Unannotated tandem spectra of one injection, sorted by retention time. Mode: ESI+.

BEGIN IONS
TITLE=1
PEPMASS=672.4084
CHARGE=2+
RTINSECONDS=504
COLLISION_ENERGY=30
111.0438 11
133.0859 100
177.1123 30
239.1490 14
283.1746 12
327.2027 10
655.3830 35
655.8848 13
663.8950 20
664.3952 10
END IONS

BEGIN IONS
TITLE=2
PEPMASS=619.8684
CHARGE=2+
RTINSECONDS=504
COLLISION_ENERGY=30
87.0441 29
89.0598 100
133.0859 74
177.1123 24
195.1231 10
239.1487 12
283.1749 8
327.2020 8
371.2303 8
611.3558 16
END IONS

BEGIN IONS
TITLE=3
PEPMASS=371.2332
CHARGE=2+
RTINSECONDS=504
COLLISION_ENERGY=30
67.9315 17
73.0289 100
89.0598 93
101.0598 19
129.0547 15
133.0859 53
147.0653 21
177.1123 22
340.2095 44
340.7119 12
END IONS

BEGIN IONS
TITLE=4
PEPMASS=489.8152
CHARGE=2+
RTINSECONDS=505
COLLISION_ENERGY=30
73.0289 34
80.0548 10
87.0442 16
89.0598 100
102.0676 9
133.0859 59
177.1122 21
221.1387 11
472.2885 9
480.8010 13
END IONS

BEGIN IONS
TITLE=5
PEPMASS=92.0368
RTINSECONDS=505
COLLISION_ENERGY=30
52.0189 100
54.9615 44
59.9306 50
89.0023 83
END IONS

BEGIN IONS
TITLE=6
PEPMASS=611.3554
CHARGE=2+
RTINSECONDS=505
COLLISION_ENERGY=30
87.0441 23
89.0598 100
97.4244 7
111.0439 7
133.0859 63
177.1124 17
187.1077 7
239.1489 7
327.2016 6
823.4910 7
END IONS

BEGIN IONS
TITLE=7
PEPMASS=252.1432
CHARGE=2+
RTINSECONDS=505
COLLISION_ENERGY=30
60.0813 22
67.0548 19
81.0702 23
85.0286 66
88.0394 100
95.0854 23
98.9840 16
162.1128 32
169.1046 20
416.2452 27
END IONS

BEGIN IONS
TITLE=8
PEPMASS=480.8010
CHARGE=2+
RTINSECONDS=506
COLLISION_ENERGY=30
73.0288 15
80.0547 10
87.0441 19
89.0597 100
102.0676 10
103.0389 9
133.0858 60
177.1121 24
199.1250 9
221.1387 13
END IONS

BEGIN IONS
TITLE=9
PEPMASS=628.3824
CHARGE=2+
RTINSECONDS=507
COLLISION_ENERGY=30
87.0442 24
89.0598 100
133.0859 71
177.1122 22
195.1230 8
239.1493 9
283.1754 9
611.3558 32
611.8574 12
619.8697 20
END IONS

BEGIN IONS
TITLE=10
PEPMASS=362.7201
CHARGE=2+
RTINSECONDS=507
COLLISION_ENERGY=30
73.0289 100
80.0548 10
87.0443 9
89.0598 90
133.0859 52
155.0984 8
177.1121 26
199.1253 13
221.1389 12
340.2088 17
END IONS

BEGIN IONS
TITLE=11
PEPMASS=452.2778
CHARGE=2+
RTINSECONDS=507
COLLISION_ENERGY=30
67.9955 9
67.9995 10
80.0547 10
87.0441 40
89.0597 100
103.0389 58
133.0858 55
177.1121 17
221.1378 10
443.7650 9
END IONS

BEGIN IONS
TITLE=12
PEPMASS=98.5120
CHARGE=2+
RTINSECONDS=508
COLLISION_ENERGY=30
55.0549 13
57.9354 16
67.9641 54
70.0655 18
72.9376 24
79.0545 38
81.0702 100
87.0042 46
98.5119 18
113.9639 22
END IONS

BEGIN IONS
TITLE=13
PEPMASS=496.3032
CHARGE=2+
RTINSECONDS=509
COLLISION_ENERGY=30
73.0288 16
87.0441 48
89.0597 100
103.0389 67
133.0857 55
177.1121 22
221.1389 12
470.2713 15
478.7858 15
479.2861 13
END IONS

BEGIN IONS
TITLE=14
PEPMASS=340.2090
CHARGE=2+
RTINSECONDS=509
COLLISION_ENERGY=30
58.0420 5
73.0289 26
80.0547 17
87.0442 8
89.0597 100
102.0675 14
124.0808 6
133.0859 54
155.0988 7
177.1123 21
END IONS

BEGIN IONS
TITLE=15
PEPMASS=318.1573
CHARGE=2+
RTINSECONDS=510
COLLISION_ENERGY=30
67.9854 28
97.4221 13
124.0756 100
125.0837 55
168.0650 29
169.0732 21
309.1522 21
318.1576 46
343.1668 58
344.1725 31
END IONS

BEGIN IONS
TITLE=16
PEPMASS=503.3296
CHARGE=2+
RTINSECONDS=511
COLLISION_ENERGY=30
73.0289 12
87.0441 23
89.0598 100
103.0389 9
133.0859 61
177.1120 20
221.1384 9
494.8201 10
960.5944 18
961.6014 10
END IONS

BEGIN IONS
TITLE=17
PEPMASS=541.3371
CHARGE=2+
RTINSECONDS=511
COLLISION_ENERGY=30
80.0547 7
87.0442 100
89.0598 70
113.0596 6
131.0705 10
133.0860 43
177.1122 12
221.1388 8
250.6576 8
523.8192 14
END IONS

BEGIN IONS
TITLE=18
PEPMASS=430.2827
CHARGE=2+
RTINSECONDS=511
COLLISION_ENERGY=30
73.0288 24
80.0547 19
87.0440 24
89.0597 100
102.0676 21
133.0858 55
177.1119 32
193.0496 54
221.1381 24
237.0758 47
END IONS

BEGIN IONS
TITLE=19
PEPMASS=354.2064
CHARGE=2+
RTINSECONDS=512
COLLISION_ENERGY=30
59.0497 20
67.8926 37
73.0288 65
89.0597 100
102.0674 23
133.0858 51
137.0596 37
146.0940 17
177.1118 29
219.0651 51
END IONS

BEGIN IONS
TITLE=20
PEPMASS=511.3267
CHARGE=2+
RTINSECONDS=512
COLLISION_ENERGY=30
73.0289 12
87.0441 18
89.0597 100
102.0674 9
133.0858 60
177.1121 22
221.1384 14
494.3019 12
502.8145 21
503.3157 10
END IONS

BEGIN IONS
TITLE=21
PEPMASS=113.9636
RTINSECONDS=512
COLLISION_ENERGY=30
62.7800 99
78.4534 96
97.3930 100
97.8466 92
END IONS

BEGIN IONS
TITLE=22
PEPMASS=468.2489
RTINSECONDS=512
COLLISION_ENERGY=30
52.0277 4
68.0164 4
89.0597 6
225.1386 4
271.1439 6
285.1597 33
343.1652 18
344.1729 100
345.1776 11
468.2493 76
END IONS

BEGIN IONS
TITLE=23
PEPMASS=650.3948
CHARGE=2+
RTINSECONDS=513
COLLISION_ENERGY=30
133.0858 100
177.1120 33
195.1226 12
239.1488 12
283.1757 12
327.2009 11
633.3702 46
633.8705 22
641.8822 33
642.3793 11
END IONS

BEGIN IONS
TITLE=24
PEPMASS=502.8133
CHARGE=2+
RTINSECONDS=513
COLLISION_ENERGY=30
73.0288 33
80.0547 9
87.0441 20
89.0597 100
101.0597 12
103.0389 11
133.0858 60
177.1120 26
199.1252 8
221.1383 15
END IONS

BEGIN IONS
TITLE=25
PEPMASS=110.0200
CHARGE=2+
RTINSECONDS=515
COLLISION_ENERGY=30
53.4395 21
60.7491 21
68.2336 100
91.2182 20
97.4208 26
97.4267 50
111.6372 20
151.8166 26
172.4880 20
END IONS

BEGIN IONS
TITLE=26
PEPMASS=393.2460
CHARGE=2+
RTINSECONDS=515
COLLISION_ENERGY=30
67.9499 12
73.0289 100
80.0546 10
87.0441 12
89.0598 93
133.0859 44
177.1118 15
221.1388 10
362.2220 38
362.7231 11
END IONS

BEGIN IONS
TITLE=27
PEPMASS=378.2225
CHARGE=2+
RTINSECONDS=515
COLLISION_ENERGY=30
59.0497 19
67.9632 27
73.0288 100
87.0439 21
89.0597 67
103.0388 28
103.0755 15
133.0857 34
149.0599 15
347.2007 18
END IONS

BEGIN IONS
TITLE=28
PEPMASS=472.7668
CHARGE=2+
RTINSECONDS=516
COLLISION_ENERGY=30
73.0288 18
80.0547 11
87.0441 32
89.0597 100
103.0389 52
131.0701 8
133.0857 61
177.1121 25
221.1381 9
347.1712 11
END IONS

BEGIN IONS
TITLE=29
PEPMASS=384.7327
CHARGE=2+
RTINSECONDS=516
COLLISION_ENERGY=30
73.0288 100
80.0546 11
87.0441 11
89.0597 83
101.0597 8
133.0859 50
177.1118 18
199.1254 9
221.1382 10
362.2217 13
END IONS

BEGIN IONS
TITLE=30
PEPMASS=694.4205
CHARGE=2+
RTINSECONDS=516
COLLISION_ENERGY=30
111.0438 11
133.0858 100
155.0702 9
177.1120 28
677.3963 54
677.8963 22
678.3973 9
685.9093 29
686.4100 22
694.4252 28
END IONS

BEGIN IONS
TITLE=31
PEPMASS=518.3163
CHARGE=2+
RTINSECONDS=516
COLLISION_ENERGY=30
73.0288 13
87.0441 47
89.0597 100
103.0389 56
131.0702 9
133.0858 59
177.1122 18
221.1386 13
500.7995 13
501.2970 10
END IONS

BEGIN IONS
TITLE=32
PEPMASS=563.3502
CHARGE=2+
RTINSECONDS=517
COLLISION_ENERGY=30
87.0442 100
89.0598 77
131.0701 11
133.0860 45
177.1124 16
228.6441 8
229.6512 7
250.6570 9
545.8314 12
563.3560 14
END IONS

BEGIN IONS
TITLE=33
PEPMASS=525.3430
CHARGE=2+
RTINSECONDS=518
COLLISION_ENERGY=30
87.0441 27
89.0598 100
103.0391 8
133.0860 62
177.1122 23
221.1386 10
516.8318 11
517.3323 8
1004.6194 17
1005.6311 8
END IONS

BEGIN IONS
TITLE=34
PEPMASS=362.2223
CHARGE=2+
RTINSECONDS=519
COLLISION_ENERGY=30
73.0289 27
80.0548 16
87.0441 9
89.0598 100
102.0676 13
124.0808 7
133.0859 51
155.0987 9
177.1123 24
221.1382 8
END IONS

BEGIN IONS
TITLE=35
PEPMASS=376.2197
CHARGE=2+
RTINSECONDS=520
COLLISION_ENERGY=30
73.0289 73
80.0547 20
87.0441 11
89.0598 100
102.0675 20
124.0811 10
133.0859 59
146.0932 9
177.1123 28
221.1383 8
END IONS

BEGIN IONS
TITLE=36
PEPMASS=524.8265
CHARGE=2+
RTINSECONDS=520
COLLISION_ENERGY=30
73.0288 17
80.0547 10
87.0441 22
89.0597 100
103.0389 11
133.0858 64
177.1120 26
199.1252 9
221.1383 14
243.1516 7
END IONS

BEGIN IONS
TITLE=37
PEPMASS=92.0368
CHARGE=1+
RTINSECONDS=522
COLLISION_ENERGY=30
52.0188 36
67.9077 40
67.9117 100
75.0430 17
80.0123 16
89.0020 68
END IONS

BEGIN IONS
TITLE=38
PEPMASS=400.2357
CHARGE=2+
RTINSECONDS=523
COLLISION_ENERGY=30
59.0497 21
73.0288 100
87.0441 47
89.0597 61
103.0389 37
107.0491 21
130.0650 27
133.0857 31
294.1128 22
382.7173 30
END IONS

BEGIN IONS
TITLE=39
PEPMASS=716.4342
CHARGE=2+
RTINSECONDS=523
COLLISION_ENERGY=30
111.0441 11
133.0858 100
177.1120 28
239.1492 9
283.1756 8
327.2014 8
699.4083 40
699.9099 24
707.9218 36
708.4233 17
END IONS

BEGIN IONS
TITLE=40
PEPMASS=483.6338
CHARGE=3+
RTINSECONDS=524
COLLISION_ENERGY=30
110.0713 37
133.0859 100
156.0770 37
177.1123 24
239.1493 10
438.2957 24
466.2893 13
466.6071 25
466.9437 30
467.2765 11
END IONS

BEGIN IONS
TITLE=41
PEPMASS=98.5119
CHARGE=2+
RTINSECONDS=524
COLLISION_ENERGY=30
55.0548 16
57.9354 15
70.0655 12
72.9376 11
79.0547 32
81.0701 100
87.0042 30
98.5120 16
113.9637 23
131.9744 12
END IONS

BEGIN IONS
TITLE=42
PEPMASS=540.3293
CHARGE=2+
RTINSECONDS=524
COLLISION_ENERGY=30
87.0441 50
89.0597 100
103.0389 63
133.0858 57
147.0651 14
177.1122 20
221.1384 12
522.8116 17
523.3108 10
531.8152 11
END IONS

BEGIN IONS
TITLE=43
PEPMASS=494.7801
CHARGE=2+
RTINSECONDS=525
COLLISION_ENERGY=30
73.0288 17
80.0548 10
87.0441 50
89.0598 100
103.0389 87
131.0701 10
133.0859 60
147.0654 13
177.1122 32
221.1392 13
END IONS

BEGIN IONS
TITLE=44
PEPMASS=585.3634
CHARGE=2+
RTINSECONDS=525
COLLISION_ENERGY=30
87.0442 100
89.0598 67
97.4281 9
131.0704 11
133.0858 50
177.1123 19
221.1382 10
250.6573 10
567.8456 15
585.3658 13
END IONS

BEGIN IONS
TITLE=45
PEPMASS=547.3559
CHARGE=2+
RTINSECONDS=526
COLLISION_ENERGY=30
87.0442 26
89.0598 100
103.0389 9
133.0859 65
177.1122 25
221.1388 13
243.1512 6
538.8468 8
539.3430 6
1048.6455 10
END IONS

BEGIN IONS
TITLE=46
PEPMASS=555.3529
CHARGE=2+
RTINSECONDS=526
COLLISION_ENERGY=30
80.0547 12
87.0441 19
89.0597 100
102.0674 11
133.0858 68
177.1121 26
221.1385 11
538.3270 8
546.8402 18
555.3575 7
END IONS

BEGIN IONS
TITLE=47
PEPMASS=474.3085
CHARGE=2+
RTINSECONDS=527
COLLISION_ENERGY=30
67.8617 17
73.0288 22
80.0548 16
87.0442 23
89.0598 100
133.0859 60
177.1122 28
193.0494 35
221.1383 19
237.0758 89
END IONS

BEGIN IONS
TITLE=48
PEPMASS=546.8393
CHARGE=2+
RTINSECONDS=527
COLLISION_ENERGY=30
87.0442 24
89.0598 100
101.0598 13
102.0677 7
103.0390 8
133.0859 63
177.1122 23
199.1252 7
221.1384 15
243.1513 6
END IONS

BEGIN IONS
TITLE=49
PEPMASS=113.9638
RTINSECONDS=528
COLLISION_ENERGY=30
58.7864 21
59.2922 17
59.4612 17
67.9717 34
67.9756 100
80.2020 18
97.4272 59
110.7642 22
END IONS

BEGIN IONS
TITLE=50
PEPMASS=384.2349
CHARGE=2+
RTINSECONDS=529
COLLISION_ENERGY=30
73.0288 26
80.0547 16
87.0441 11
89.0597 100
102.0675 13
133.0858 55
155.0990 9
177.1120 24
199.1253 11
221.1386 8
END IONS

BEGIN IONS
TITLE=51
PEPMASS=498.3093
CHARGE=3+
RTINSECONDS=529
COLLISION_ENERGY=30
111.0441 10
133.0859 100
177.1120 33
195.1229 9
239.1490 14
283.1753 10
327.2015 10
481.2845 27
481.6178 24
481.9531 12
END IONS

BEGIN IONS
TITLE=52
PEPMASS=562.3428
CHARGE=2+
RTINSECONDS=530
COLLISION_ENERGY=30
87.0441 52
89.0598 100
103.0390 66
131.0704 14
133.0860 67
147.0652 13
177.1124 22
544.8242 18
545.3256 13
562.3500 16
END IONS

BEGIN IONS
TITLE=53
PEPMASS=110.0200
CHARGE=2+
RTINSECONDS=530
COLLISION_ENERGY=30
53.9193 11
67.8047 100
72.2058 12
74.0178 13
83.9225 12
97.4249 60
152.7223 14
164.4741 13
195.3399 12
END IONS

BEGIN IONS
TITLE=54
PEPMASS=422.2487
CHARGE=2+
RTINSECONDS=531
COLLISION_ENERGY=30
59.0497 17
73.0288 100
87.0441 44
89.0597 64
103.0388 32
103.0752 16
133.0858 31
177.1121 10
382.2193 10
404.7302 18
END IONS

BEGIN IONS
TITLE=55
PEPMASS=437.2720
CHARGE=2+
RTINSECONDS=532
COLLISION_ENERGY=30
73.0289 100
87.0442 12
89.0598 97
97.4251 16
133.0859 51
177.1120 16
221.1391 10
406.2483 21
406.7493 12
414.7610 10
END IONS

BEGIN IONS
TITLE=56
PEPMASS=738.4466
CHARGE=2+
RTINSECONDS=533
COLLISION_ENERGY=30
111.0441 8
133.0859 100
177.1122 30
239.1497 12
283.1750 8
327.2012 13
721.4224 17
729.9387 29
730.4319 12
738.4431 9
END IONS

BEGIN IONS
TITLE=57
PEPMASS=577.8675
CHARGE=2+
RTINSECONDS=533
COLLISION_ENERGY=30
80.0547 10
87.0441 19
89.0597 100
102.0675 10
133.0858 67
177.1120 24
221.1386 14
229.6517 7
568.8528 17
569.3541 13
END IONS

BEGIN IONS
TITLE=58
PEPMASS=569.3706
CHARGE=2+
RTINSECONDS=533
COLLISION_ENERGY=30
80.0547 7
87.0441 25
89.0597 100
102.0675 7
103.0388 10
133.0858 61
177.1121 21
199.1250 7
221.1386 15
243.1511 7
END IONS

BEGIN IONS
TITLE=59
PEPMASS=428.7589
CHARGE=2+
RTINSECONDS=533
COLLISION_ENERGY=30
67.8304 8
73.0288 100
80.0547 9
87.0442 14
89.0597 86
102.0675 8
133.0858 48
177.1120 19
221.1383 14
406.2492 10
END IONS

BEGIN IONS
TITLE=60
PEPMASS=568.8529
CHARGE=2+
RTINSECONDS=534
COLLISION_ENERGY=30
80.0546 9
87.0441 21
89.0597 100
102.0673 8
133.0858 72
177.1120 27
199.1254 8
221.1385 16
229.6517 6
243.1513 7
END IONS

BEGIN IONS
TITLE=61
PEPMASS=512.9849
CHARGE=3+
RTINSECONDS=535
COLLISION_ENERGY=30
133.0858 100
177.1123 34
195.1229 11
239.1491 11
283.1748 11
327.2009 12
495.9593 32
496.2916 20
501.6351 12
501.9676 11
END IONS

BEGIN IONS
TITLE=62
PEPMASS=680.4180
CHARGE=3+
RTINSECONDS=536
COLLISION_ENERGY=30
177.1120 100
195.1227 53
239.1490 82
283.1751 94
327.2014 73
344.2272 23
371.2289 49
388.2539 19
415.2522 42
459.2788 24
END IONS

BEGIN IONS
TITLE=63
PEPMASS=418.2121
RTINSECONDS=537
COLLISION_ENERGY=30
120.0809 7
235.1233 5
249.1386 4
294.1363 100
295.1409 12
418.2125 50
END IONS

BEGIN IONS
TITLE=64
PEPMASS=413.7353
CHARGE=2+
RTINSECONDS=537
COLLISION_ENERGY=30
59.0498 9
67.9027 11
73.0289 100
80.0547 10
87.0441 32
89.0598 88
103.0389 19
133.0859 44
177.1121 19
221.1386 10
END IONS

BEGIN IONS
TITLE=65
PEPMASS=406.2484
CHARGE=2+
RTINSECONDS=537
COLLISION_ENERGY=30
73.0289 30
80.0548 17
87.0441 12
89.0598 100
102.0676 10
133.0859 54
155.0991 10
177.1122 27
199.1249 10
221.1385 10
END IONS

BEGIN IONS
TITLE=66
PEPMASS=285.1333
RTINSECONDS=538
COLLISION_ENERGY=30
159.1378 31
165.0549 56
167.0706 86
203.1073 35
207.1014 100
221.1166 32
223.1328 48
249.1125 62
257.1281 31
267.1226 63
END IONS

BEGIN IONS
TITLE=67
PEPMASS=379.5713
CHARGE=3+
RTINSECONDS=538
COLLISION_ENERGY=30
80.0548 23
87.0441 13
89.0598 100
102.0675 17
124.0812 14
133.0859 75
155.0990 11
177.1121 35
221.1386 18
254.1387 17
END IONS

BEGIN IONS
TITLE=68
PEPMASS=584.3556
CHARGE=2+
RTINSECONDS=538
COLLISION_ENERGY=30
87.0442 52
89.0598 100
103.0390 71
133.0859 68
147.0652 13
177.1121 27
221.1388 14
566.8373 22
575.8434 15
584.3578 21
END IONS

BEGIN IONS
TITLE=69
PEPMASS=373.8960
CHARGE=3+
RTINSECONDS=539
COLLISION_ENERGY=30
80.0547 22
87.0440 11
89.0597 100
102.0674 18
124.0815 12
133.0859 70
170.0602 12
177.1122 27
313.1075 12
355.1188 19
END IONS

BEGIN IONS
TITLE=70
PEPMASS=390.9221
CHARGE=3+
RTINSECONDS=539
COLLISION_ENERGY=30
87.0442 5
89.0597 26
102.0675 5
133.0857 21
149.0233 100
155.0989 4
167.0338 18
177.1122 12
199.1252 5
221.1385 7
END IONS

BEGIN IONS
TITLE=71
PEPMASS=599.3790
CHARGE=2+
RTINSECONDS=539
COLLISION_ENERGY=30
87.0441 21
89.0597 100
102.0675 10
133.0858 74
177.1120 29
221.1384 12
229.6515 11
590.8664 28
591.3688 14
599.3818 16
END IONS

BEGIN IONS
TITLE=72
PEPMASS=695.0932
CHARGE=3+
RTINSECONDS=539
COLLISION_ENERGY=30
177.1121 100
195.1226 43
221.1386 20
239.1488 65
283.1752 95
327.2016 76
371.2276 44
388.2565 23
415.2515 32
459.2831 23
END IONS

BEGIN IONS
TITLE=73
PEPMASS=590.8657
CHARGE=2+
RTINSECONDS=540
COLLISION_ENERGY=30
87.0441 23
89.0597 100
102.0676 8
103.0388 7
133.0858 66
177.1121 23
199.1250 9
221.1383 14
251.6642 6
343.1646 11
END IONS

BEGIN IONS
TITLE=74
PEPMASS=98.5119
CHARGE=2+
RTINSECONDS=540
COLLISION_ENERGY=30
55.0548 11
57.9353 21
70.0655 20
71.0497 11
72.9373 16
79.0545 26
81.0700 100
87.0041 42
113.9637 20
116.9941 8
END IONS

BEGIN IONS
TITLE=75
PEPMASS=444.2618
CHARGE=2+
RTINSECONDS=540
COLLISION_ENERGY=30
73.0288 100
87.0441 39
89.0597 55
103.0389 36
131.0704 10
133.0858 29
177.1120 10
404.2342 8
426.7432 21
427.2435 8
END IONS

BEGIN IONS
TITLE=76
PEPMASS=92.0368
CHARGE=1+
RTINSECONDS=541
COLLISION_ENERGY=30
52.0188 31
67.8835 100
86.0670 10
89.0019 21
END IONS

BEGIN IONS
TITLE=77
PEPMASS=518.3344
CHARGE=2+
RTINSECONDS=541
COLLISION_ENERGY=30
73.0287 14
80.0547 11
87.0441 12
89.0597 62
133.0858 46
149.0234 11
177.1120 16
193.0494 85
237.0757 100
463.2912 10
END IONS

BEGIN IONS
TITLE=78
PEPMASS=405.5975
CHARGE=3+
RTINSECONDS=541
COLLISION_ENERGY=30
87.0441 19
89.0597 100
102.0675 16
133.0858 89
137.0600 11
177.1121 44
199.1253 22
221.1385 31
243.1521 10
353.1014 11
END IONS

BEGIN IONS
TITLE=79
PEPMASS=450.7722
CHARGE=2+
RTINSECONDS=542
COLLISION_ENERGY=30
67.8054 7
73.0288 100
80.0547 7
87.0441 13
89.0597 83
102.0675 8
133.0857 49
177.1119 17
199.1250 9
221.1382 14
END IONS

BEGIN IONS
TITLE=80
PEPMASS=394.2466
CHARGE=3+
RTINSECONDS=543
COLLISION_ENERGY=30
87.0441 15
89.0598 100
102.0675 20
124.0809 12
133.0859 76
146.0939 6
155.0990 14
177.1122 39
199.1254 14
221.1386 17
END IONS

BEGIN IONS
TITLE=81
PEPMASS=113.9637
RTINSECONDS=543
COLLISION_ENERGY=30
60.5212 10
67.8150 100
79.8462 9
97.4237 52
END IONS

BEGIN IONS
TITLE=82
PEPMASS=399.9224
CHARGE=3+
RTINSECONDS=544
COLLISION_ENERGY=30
87.0442 17
89.0598 100
102.0676 20
124.0808 10
133.0859 81
155.0991 13
177.1122 42
199.1253 18
221.1386 25
243.1517 9
END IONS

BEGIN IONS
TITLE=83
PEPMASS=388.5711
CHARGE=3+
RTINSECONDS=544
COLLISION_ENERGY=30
87.0442 14
89.0598 100
102.0675 24
124.0807 16
133.0859 79
155.0991 13
177.1122 37
199.1252 10
221.1385 11
371.1131 8
END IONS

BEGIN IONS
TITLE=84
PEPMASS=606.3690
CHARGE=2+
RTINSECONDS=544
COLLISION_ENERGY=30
87.0442 50
89.0598 100
103.0390 68
133.0859 65
147.0653 13
177.1123 27
221.1382 13
359.1603 19
588.8524 20
606.3719 25
END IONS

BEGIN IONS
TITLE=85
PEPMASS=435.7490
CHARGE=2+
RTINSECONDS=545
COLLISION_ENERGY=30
73.0288 100
80.0547 5
87.0442 25
89.0597 78
103.0389 26
133.0858 40
177.1119 20
221.1381 6
243.1502 5
413.2385 5
END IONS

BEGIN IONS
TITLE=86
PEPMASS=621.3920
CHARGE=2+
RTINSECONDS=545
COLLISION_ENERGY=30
87.0442 21
89.0597 100
102.0676 9
133.0858 75
177.1121 26
221.1384 14
251.6644 8
612.8795 27
613.3828 12
621.3940 17
END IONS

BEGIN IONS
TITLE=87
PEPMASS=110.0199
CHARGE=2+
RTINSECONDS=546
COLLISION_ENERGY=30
60.2842 13
68.0925 100
78.0744 13
88.8823 13
97.4216 29
97.4274 30
114.9931 13
137.2835 13
142.1537 12
152.7585 17
END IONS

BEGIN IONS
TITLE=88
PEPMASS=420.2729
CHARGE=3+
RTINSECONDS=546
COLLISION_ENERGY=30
87.0441 16
89.0597 100
102.0675 16
133.0858 85
155.0992 10
177.1121 43
199.1253 17
221.1385 22
243.1520 11
408.9211 10
END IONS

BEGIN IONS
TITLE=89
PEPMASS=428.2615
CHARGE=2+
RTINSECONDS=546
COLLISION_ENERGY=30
73.0288 35
80.0547 15
87.0441 22
89.0597 100
102.0675 13
133.0858 61
155.0992 9
177.1120 33
199.1252 14
221.1383 13
END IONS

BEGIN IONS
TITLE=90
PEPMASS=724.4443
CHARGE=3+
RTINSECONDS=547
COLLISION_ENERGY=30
177.1122 100
239.1490 68
283.1753 97
327.2018 88
371.2286 66
415.2542 49
459.2792 35
697.4288 53
710.4433 60
710.6927 44
END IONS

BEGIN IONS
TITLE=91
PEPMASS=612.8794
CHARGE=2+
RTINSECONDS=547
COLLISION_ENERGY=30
87.0441 23
89.0598 100
102.0675 8
133.0859 75
177.1121 31
199.1254 11
221.1385 21
229.6519 7
243.1517 9
251.6649 7
END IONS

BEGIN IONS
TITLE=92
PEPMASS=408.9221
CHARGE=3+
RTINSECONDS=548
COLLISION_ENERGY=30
87.0442 17
89.0598 100
102.0676 23
124.0809 10
133.0859 80
155.0988 12
177.1121 41
199.1251 18
221.1384 19
352.2235 14
END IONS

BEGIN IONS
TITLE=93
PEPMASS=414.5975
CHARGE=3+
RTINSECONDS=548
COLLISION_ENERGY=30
87.0442 20
89.0598 100
102.0676 16
124.0815 9
133.0858 86
155.0989 10
177.1122 51
199.1254 21
221.1386 24
243.1515 10
END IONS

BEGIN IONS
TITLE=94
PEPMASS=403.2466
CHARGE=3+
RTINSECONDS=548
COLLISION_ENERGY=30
87.0441 14
89.0598 100
102.0675 25
124.0809 16
133.0859 79
146.0934 6
155.0988 13
177.1122 35
199.1256 8
221.1387 11
END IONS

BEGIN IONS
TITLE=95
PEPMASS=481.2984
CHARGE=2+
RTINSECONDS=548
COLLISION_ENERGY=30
73.0289 100
87.0442 12
89.0598 86
102.0674 9
133.0858 50
177.1121 17
221.1386 12
450.2748 14
458.7878 15
459.2889 9
END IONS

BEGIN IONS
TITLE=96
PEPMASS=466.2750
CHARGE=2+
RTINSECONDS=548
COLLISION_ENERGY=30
67.7783 8
73.0289 100
87.0442 37
89.0598 55
103.0389 36
133.0859 27
177.1121 10
180.1018 35
303.1707 27
448.7571 20
END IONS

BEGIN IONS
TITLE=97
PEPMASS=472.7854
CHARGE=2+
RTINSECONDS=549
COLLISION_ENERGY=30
73.0289 100
80.0548 11
87.0442 14
89.0598 86
102.0675 9
133.0858 52
177.1121 22
199.1254 8
205.1070 7
221.1385 15
END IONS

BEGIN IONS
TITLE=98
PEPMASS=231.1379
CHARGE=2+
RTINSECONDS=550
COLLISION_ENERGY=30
60.0814 24
69.0703 25
85.0285 62
87.0262 30
88.0394 100
127.0214 27
144.5669 58
162.1124 56
171.1203 52
374.2358 27
END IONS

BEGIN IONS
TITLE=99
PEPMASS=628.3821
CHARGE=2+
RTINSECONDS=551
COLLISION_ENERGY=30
87.0441 54
89.0597 100
103.0389 74
133.0858 68
147.0652 17
177.1121 29
610.8647 25
611.3658 15
619.8696 15
628.3843 39
END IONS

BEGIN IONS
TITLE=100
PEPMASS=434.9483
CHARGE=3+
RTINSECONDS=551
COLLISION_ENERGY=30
102.0675 20
124.0809 11
133.0859 100
177.1121 49
199.1252 25
221.1384 31
243.1518 14
265.1640 10
310.1287 16
423.5984 15
END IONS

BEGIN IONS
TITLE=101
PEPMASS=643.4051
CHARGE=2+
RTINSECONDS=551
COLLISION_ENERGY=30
89.0598 100
102.0676 9
133.0859 78
177.1122 27
221.1388 12
229.6518 12
251.6645 9
634.8934 32
635.3954 14
643.4056 25
END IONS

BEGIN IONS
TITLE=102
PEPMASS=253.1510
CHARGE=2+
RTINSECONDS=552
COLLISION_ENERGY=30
55.0549 17
60.0814 17
69.0704 34
85.0286 48
87.0265 19
88.0394 100
136.5782 15
162.1125 22
171.1202 30
418.2618 27
END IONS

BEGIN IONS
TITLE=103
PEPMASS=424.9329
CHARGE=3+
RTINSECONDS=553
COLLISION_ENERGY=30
89.0598 100
102.0676 17
103.0390 47
131.0702 19
133.0859 85
177.1122 38
199.1254 13
221.1389 19
407.5788 24
407.9123 15
END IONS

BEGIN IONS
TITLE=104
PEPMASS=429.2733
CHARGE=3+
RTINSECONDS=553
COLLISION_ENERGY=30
89.0598 100
102.0676 19
124.0810 12
133.0859 88
146.0938 8
155.0990 13
177.1122 46
199.1254 21
221.1386 27
243.1516 13
END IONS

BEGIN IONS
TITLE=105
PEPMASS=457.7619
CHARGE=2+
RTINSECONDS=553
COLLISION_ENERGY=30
73.0289 100
80.0547 8
87.0442 42
89.0598 92
103.0390 23
131.0703 8
133.0859 50
177.1122 20
199.1256 6
221.1387 11
END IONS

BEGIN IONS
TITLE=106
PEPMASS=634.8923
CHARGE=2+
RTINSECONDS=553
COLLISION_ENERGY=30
89.0598 100
102.0676 8
103.0390 6
133.0859 85
177.1121 32
199.1254 10
221.1386 22
229.6521 10
243.1518 10
251.6645 8
END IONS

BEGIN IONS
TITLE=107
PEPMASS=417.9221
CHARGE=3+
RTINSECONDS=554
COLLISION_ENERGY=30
87.0442 17
89.0598 89
102.0675 26
124.0807 16
133.0859 84
155.0991 15
177.1122 46
199.1253 13
221.1383 13
294.1367 100
END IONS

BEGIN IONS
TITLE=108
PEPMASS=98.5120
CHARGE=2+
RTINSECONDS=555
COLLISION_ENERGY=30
55.0548 12
57.9353 10
67.9375 56
70.0656 22
72.9378 11
79.0545 35
81.0701 100
87.0040 33
98.5116 11
113.9641 17
END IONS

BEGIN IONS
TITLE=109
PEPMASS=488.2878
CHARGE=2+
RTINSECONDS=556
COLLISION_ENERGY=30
73.0289 100
87.0442 36
89.0598 52
103.0390 34
133.0859 29
147.0650 8
177.1123 12
470.7701 18
471.2733 9
488.2865 18
END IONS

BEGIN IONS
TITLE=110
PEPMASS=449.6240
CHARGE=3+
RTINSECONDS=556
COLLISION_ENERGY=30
97.4247 9
102.0674 20
103.0392 8
124.0811 13
133.0858 100
155.0993 13
177.1121 54
199.1249 25
221.1385 33
243.1513 16
END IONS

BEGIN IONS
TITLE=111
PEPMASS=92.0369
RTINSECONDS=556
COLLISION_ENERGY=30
52.0188 40
67.9266 100
89.0021 38
END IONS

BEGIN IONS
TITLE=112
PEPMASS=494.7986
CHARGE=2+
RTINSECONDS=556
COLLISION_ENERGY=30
73.0289 100
80.0548 8
87.0442 16
89.0598 89
102.0676 9
133.0859 55
177.1123 24
199.1252 9
221.1384 14
243.1519 8
END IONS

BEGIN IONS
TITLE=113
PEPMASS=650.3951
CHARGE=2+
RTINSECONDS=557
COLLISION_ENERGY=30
103.0390 88
131.0701 15
133.0859 100
147.0653 23
177.1121 31
251.6647 15
632.8764 30
633.3780 19
641.8813 18
650.3968 71
END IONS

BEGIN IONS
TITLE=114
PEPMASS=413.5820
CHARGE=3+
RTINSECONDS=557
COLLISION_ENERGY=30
87.0442 42
89.0598 100
102.0676 27
103.0389 61
117.0910 26
133.0859 90
177.1124 36
221.1384 22
367.1447 61
397.2797 37
END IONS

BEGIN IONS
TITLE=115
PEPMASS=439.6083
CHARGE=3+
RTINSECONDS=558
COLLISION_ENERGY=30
102.0674 19
103.0389 63
129.0545 16
131.0702 19
133.0858 100
147.0655 15
177.1120 45
221.1386 25
422.2535 27
422.5885 26
END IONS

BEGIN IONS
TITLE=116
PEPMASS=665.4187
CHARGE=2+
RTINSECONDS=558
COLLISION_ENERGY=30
102.0674 13
131.0701 8
133.0858 100
177.1121 38
221.1385 16
229.6520 12
251.6645 13
656.9059 37
657.4070 21
665.4185 41
END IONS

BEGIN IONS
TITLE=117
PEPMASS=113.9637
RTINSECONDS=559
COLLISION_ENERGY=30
50.3357 13
53.5550 14
56.6152 14
64.1740 13
68.0332 100
71.0584 15
76.4397 13
97.4255 42
98.2980 13
106.5736 14
END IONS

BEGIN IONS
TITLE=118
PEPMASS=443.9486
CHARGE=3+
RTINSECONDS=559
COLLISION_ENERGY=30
102.0675 24
124.0807 15
133.0858 100
146.0935 7
155.0990 13
177.1120 55
199.1252 23
221.1384 26
243.1512 12
265.1648 10
END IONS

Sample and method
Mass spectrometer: Thermo Scientific Q Exactive Plus
